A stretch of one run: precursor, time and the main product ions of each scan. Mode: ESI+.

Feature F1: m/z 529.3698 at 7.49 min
133.0946  222, 156.9505  258, 170.1122  217, 236.1906  278, 251.1711  263, 314.1032  232, 349.2928  252, 357.0694  242, 527.3663  222, 529.3722  1000

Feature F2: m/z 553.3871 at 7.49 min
115.9619  1000, 120.9529  868, 147.1177  962, 301.0583  924, 420.9294  887, 511.4127  924, 515.4633  1000, 550.4542  924, 551.3297  943, 551.6349  924

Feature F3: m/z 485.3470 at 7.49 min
161.1322  746, 184.8820  921, 233.1355  762, 240.9125  810, 260.1359  841, 313.2953  921, 321.2544  762, 343.0529  794, 483.3507  937, 483.3803  1000

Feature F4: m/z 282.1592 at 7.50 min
105.0711  335, 120.0558  530, 181.0871  292, 183.0619  377, 194.0875  335, 208.0763  593, 226.0930  1000, 227.1039  347, 269.1502  271, 282.1584  297

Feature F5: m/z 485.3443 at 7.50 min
149.1309  352, 180.1310  333, 190.1534  201, 244.1364  228, 273.2541  201, 284.8239  205, 330.1884  205, 446.2547  210, 466.3171  242, 485.3403  1000

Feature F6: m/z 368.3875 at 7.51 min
116.1035  120, 119.0104  184, 130.1569  120, 200.2021  123, 210.1602  140, 241.2001  145, 300.1958  179, 312.3307  179, 313.3195  126, 368.3893  1000

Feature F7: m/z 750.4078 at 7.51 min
301.1933  160, 372.1651  157, 438.7726  157, 464.2262  160, 694.3397  297, 709.3765  1000, 710.3757  451, 711.3741  383, 712.3750  428, 712.4222  251

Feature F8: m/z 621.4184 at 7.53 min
136.1060  240, 189.1696  249, 311.2886  318, 312.1801  281, 340.3435  235, 428.3130  249, 450.7487  249, 579.4700  253, 619.4256  217, 621.4191  1000

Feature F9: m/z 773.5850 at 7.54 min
131.0704  155, 158.9626  176, 219.1744  1000, 220.1763  251, 249.1286  149, 304.1837  176, 725.6358  146, 771.4744  236, 771.5690  233, 773.5840  636

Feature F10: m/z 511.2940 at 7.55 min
151.0011  163, 151.1479  185, 175.1359  166, 229.1522  472, 275.1134  772, 276.1174  388, 307.1537  160, 321.1371  160, 493.3553  157, 511.2917  1000

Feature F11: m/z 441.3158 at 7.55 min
121.0866  220, 135.0491  234, 156.1761  276, 178.1782  234, 184.8904  318, 197.1162  215, 248.2276  220, 333.3317  210, 399.2646  248, 441.3127  1000

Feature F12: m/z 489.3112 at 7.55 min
104.0563  319, 128.9913  319, 251.7996  300, 265.0599  1000, 321.1230  675, 322.1273  444, 377.1886  950, 378.1964  431, 424.8553  387, 433.2457  431

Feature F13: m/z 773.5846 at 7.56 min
126.9513  122, 163.1172  107, 218.9912  110, 219.1730  1000, 220.1785  169, 262.1981  118, 354.8467  120, 435.2983  110, 771.4824  109, 773.5852  750

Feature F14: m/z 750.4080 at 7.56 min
108.0802  261, 209.1286  403, 253.0709  261, 387.2264  274, 654.3209  307, 693.3459  311, 709.3661  589, 710.3790  689, 711.3806  1000, 712.3721  506

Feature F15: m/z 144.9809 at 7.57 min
61.0021  389, 61.9651  442, 103.9491  1000, 105.9490  368, 121.9643  316, 122.9686  379, 123.9639  495, 131.9616  495

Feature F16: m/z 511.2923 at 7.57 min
107.0829  421, 146.0791  421, 202.1047  374, 229.1051  458, 274.2189  411, 275.1204  523, 339.0905  383, 455.3276  411, 507.4019  411, 511.2906  1000

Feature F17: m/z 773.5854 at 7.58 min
219.1715  719, 220.1811  330, 226.9501  157, 292.1700  167, 305.1815  183, 380.3421  186, 423.3548  203, 455.2946  245, 771.4833  317, 773.5844  1000

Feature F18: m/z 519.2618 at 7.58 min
251.0424  99, 295.0622  80, 382.1765  89, 401.2574  80, 479.2648  769, 480.2706  288, 481.2811  150, 516.4209  112, 517.3599  145, 519.2615  1000

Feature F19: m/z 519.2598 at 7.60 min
124.1258  33, 308.1243  39, 346.1668  33, 363.1688  41, 401.2132  42, 479.2658  1000, 479.3988  33, 480.2691  254, 481.2783  43, 519.2607  580

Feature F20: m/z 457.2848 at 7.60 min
139.1133  97, 285.6914  97, 289.0966  734, 290.0964  130, 345.1611  802, 346.1633  183, 347.1791  167, 365.2021  107, 401.2206  1000, 402.2265  317

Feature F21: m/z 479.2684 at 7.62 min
163.1371  47, 251.0443  236, 252.0475  239, 253.0548  133, 308.1133  148, 309.1171  66, 310.2029  48, 364.1742  84, 365.1678  53, 479.2677  1000

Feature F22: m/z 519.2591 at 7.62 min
191.1730  39, 307.1021  84, 307.1240  41, 346.1791  39, 363.1653  46, 479.2631  205, 480.2733  87, 517.3497  50, 517.3729  55, 519.2601  1000

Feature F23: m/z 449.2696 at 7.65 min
110.9609  551, 156.0816  458, 185.1151  486, 193.1575  1000, 321.2014  523, 337.1656  448, 411.2608  654, 412.2607  467, 447.2762  851, 447.3347  561

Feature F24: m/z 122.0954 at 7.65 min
60.9478  283, 92.0452  200, 106.0646  586, 107.0722  1000

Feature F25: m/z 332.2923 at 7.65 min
158.0923  530, 163.1499  490, 174.0419  470, 224.1017  410, 226.0875  410, 230.1308  410, 240.2647  1000, 252.8588  560, 259.1100  520, 274.1960  450

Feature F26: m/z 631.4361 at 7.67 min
157.0829  164, 192.1763  151, 250.2765  188, 251.0896  155, 307.1713  158, 357.0625  151, 361.0339  146, 519.2490  170, 629.3832  218, 631.4369  1000

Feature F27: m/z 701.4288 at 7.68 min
109.1049  277, 245.0705  282, 319.0398  277, 355.0680  299, 359.0398  288, 589.3035  667, 642.3691  333, 645.3663  1000, 646.3792  853, 698.1313  294

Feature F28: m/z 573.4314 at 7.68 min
123.1145  178, 184.8860  225, 291.2186  190, 293.2090  178, 332.8669  178, 404.0057  174, 498.2796  213, 535.3782  229, 571.4960  194, 573.4322  1000

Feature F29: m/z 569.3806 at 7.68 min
133.0856  391, 158.9645  398, 159.0172  414, 229.1608  555, 240.1536  383, 468.4217  453, 525.3402  484, 567.3635  1000, 567.4564  547, 569.3785  914

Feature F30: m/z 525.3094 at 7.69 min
54.9982  156, 179.1839  204, 200.8617  153, 201.1693  153, 229.1533  273, 270.1635  177, 275.1134  1000, 483.3639  180, 506.3132  150, 525.3042  769

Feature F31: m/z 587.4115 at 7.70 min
128.1066  99, 143.0995  96, 218.8970  97, 369.7654  106, 519.2543  200, 520.2627  265, 521.2825  119, 581.3472  106, 585.4528  113, 587.4084  1000

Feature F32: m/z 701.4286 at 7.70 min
251.1147  247, 275.1163  237, 587.4966  260, 589.2949  530, 590.3104  324, 645.3701  1000, 646.3702  420, 657.4409  256, 699.4962  242, 701.4181  279

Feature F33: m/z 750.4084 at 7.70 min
53.0800  144, 155.0736  137, 189.1667  139, 520.2515  192, 632.4291  173, 693.3511  185, 709.3743  1000, 710.3880  317, 711.3612  298, 712.3838  176

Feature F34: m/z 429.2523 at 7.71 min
95.0949  218, 109.1027  231, 142.1249  231, 191.8424  235, 211.0846  218, 211.1193  214, 293.1245  1000, 309.2013  205, 311.2872  222, 427.4089  201

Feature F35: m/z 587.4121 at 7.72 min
140.9953  132, 144.8740  183, 205.1325  129, 219.1781  236, 220.1806  155, 519.2606  486, 520.2368  216, 520.2667  185, 545.3770  157, 587.4136  1000

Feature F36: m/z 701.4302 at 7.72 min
214.1407  310, 342.1617  304, 496.8275  310, 589.3054  684, 591.3030  450, 617.3615  398, 645.3640  1000, 646.3743  848, 647.3713  532, 701.4272  503

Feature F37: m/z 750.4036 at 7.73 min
151.1112  242, 173.0769  225, 187.9531  193, 373.2989  225, 693.3640  316, 695.3433  284, 709.3786  1000, 710.3790  523, 711.3834  372, 712.3759  253

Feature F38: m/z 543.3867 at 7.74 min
206.7547  128, 291.1543  125, 293.1881  130, 348.2485  120, 402.4024  123, 432.2345  135, 497.2531  143, 500.3782  128, 541.4461  248, 543.3840  1000

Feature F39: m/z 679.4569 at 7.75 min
122.0961  319, 186.0016  331, 343.0776  312, 440.2078  325, 495.2521  375, 511.2648  394, 512.7646  319, 677.1766  369, 677.4746  644, 679.4558  1000

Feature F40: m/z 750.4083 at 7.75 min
133.0854  234, 302.9401  266, 389.2282  239, 693.3490  293, 709.3792  1000, 710.3790  752, 711.3864  583, 712.3674  349, 712.4782  271, 713.3878  293

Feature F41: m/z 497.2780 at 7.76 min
147.1129  346, 152.1232  320, 213.1629  288, 293.8019  314, 319.2242  301, 367.3578  320, 369.2047  333, 441.2079  739, 494.5625  451, 497.2797  1000

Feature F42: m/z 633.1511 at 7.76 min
110.0987  68, 226.0394  96, 268.9922  68, 299.0623  86, 312.8270  67, 355.0671  90, 357.0605  68, 594.7598  65, 631.4094  164, 633.1475  1000

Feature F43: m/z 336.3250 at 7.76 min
95.0890  475, 100.0749  1000, 108.0449  465, 109.1005  495, 111.1147  584, 121.1045  594, 135.1135  475, 147.1137  931, 201.8585  465, 334.2186  465

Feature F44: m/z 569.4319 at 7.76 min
157.0965  449, 158.1030  356, 163.1431  343, 219.1701  352, 251.1377  381, 363.2654  1000, 364.2678  365, 567.3578  546, 567.4141  326, 569.4373  839

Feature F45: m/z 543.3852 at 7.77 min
147.1105  395, 177.1672  333, 252.8617  320, 302.0885  313, 347.1758  306, 450.4183  320, 502.4283  306, 505.3593  374, 540.3256  408, 543.3840  1000

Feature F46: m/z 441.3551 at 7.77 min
114.1536  396, 120.0789  296, 126.1384  283, 141.0590  277, 150.8762  264, 212.1065  271, 218.0554  396, 339.0977  346, 424.1946  277, 441.3507  1000

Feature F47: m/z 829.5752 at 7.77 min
163.1141  140, 716.4078  135, 716.4466  131, 717.4483  157, 719.4283  145, 754.4750  204, 755.4924  1000, 756.5015  435, 757.5403  204, 773.5080  150

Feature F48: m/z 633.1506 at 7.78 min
209.0306  249, 282.0695  162, 283.0450  234, 299.0623  202, 357.0677  266, 360.0170  171, 437.8725  171, 595.4692  168, 631.4357  289, 633.1533  1000

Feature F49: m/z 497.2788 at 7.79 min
63.0636  232, 74.1038  218, 117.0836  218, 123.1188  284, 235.0482  228, 304.8939  256, 387.2754  228, 441.2068  332, 442.2156  308, 497.2783  1000

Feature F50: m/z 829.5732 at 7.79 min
221.1230  189, 649.4150  248, 687.4233  189, 716.4493  215, 727.4989  199, 754.4990  215, 755.5002  1000, 756.5048  717, 758.4810  205, 773.5135  205

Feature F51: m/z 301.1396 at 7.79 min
103.0941  442, 103.8554  516, 130.0605  442, 150.0243  610, 185.1178  453, 195.1037  495, 196.1068  505, 212.1472  1000, 235.1519  442, 240.1852  474

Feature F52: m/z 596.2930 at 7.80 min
95.0852  31, 155.0414  27, 157.0230  32, 264.0157  29, 300.1063  30, 441.2164  37, 442.2317  28, 497.2803  108, 498.2760  63, 596.2916  1000

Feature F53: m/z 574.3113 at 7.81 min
116.0159  1000, 147.1169  787, 291.1061  557, 305.0793  461, 361.1388  600, 368.1420  435, 375.0881  496, 445.1968  487, 530.3325  591, 537.3095  717

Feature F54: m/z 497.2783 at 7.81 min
181.1583  612, 191.1759  515, 251.1557  612, 254.1486  476, 270.3181  505, 308.1662  524, 318.8067  680, 450.4357  543, 494.5620  505, 497.2720  1000

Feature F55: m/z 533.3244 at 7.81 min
109.1069  237, 149.1310  233, 184.9040  233, 291.0782  284, 347.1394  542, 403.2021  1000, 404.2044  504, 459.2614  390, 497.2846  275, 531.4450  419

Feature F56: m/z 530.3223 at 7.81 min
143.0166  309, 159.0874  273, 255.0625  422, 291.0720  785, 347.1385  767, 403.1990  1000, 412.2364  251, 459.2491  377, 459.2779  336, 530.3197  336

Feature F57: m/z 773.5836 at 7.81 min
117.0933  200, 123.0879  212, 126.1117  220, 219.1725  1000, 296.3014  204, 456.2798  396, 705.5096  188, 715.4938  233, 771.4849  237, 773.5860  971

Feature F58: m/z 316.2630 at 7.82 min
155.0166  118, 217.0281  87, 230.1555  267, 244.1654  115, 257.1145  91, 277.7372  91, 300.2316  512, 301.2332  201, 303.2419  142, 316.2620  1000

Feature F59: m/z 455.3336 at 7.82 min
196.0251  171, 203.1815  189, 223.9378  192, 224.0600  167, 227.1747  196, 246.0498  210, 253.1184  203, 255.1523  196, 379.2563  171, 455.3339  1000

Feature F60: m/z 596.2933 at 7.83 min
116.0156  200, 125.0888  97, 165.1746  94, 207.1184  102, 213.1397  95, 264.1028  97, 498.2822  92, 503.2630  95, 537.2933  143, 596.2907  1000

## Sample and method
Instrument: maXis
Extract: methanol
Run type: standard
Dose: 10 µM
Project: NIH Pharmacologically Active Library
